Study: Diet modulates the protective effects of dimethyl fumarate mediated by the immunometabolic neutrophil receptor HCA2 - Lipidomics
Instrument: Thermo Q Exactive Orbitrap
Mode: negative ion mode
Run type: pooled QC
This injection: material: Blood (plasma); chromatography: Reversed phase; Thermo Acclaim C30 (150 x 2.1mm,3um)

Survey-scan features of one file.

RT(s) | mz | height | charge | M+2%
51 | 469.7820 | 4.3e4 | - | -
51 | 483.7979 | 4.2e4 | - | -
72 | 1575.8773 | 8.1e5 | - | -
72 | 1221.6637 | 7.0e5 | 1 | -
73 | 510.8787 | 5.4e5 | - | -
73 | 1431.7680 | 5.1e5 | - | -
73 | 578.8661 | 4.8e5 | - | -
73 | 1475.7915 | 4.6e5 | 1 | -
73 | 1519.8174 | 4.6e5 | 1 | -
73 | 1563.8439 | 3.7e5 | - | -
73 | 636.8249 | 3.2e5 | - | -
73 | 1607.8709 | 3.0e5 | - | -
73 | 1651.8944 | 2.8e5 | - | -
73 | 1621.7938 | 2.4e5 | 1 | -
73 | 1533.7478 | 2.2e5 | - | -
73 | 1709.8510 | 2.1e5 | 1 | -
73 | 1577.7723 | 2.0e5 | - | -
73 | 1665.8219 | 1.7e5 | - | -
73 | 1753.8757 | 1.7e5 | 1 | -
73 | 1543.7802 | 1.7e5 | - | -
73 | 1499.7515 | 1.6e5 | - | -
73 | 1740.9487 | 1.3e5 | - | -
73 | 1455.7265 | 1.2e5 | - | -
75 | 500.8504 | 5.9e5 | - | -
75 | 498.7645 | 5.4e5 | - | -
75 | 1387.7403 | 4.5e5 | 1 | 56
75 | 584.8113 | 3.8e5 | - | -
75 | 1609.8713 | 3.2e5 | 1 | -
75 | 1255.6632 | 3.2e5 | 1 | -
75 | 1344.7176 | 3.1e5 | 1 | -
75 | 1211.6365 | 2.3e5 | 1 | -
75 | 1434.7706 | 1.9e5 | - | -
75 | 1653.8980 | 1.7e5 | - | -
75 | 1445.6968 | 1.7e5 | - | -
75 | 1579.7762 | 1.7e5 | - | -
75 | 650.8404 | 1.4e5 | - | -
75 | 458.8659 | 9.9e4 | - | -
76 | 518.6053 | 7.5e5 | - | -
76 | 560.5901 | 6.5e5 | - | -
76 | 460.6469 | 6.5e5 | - | -
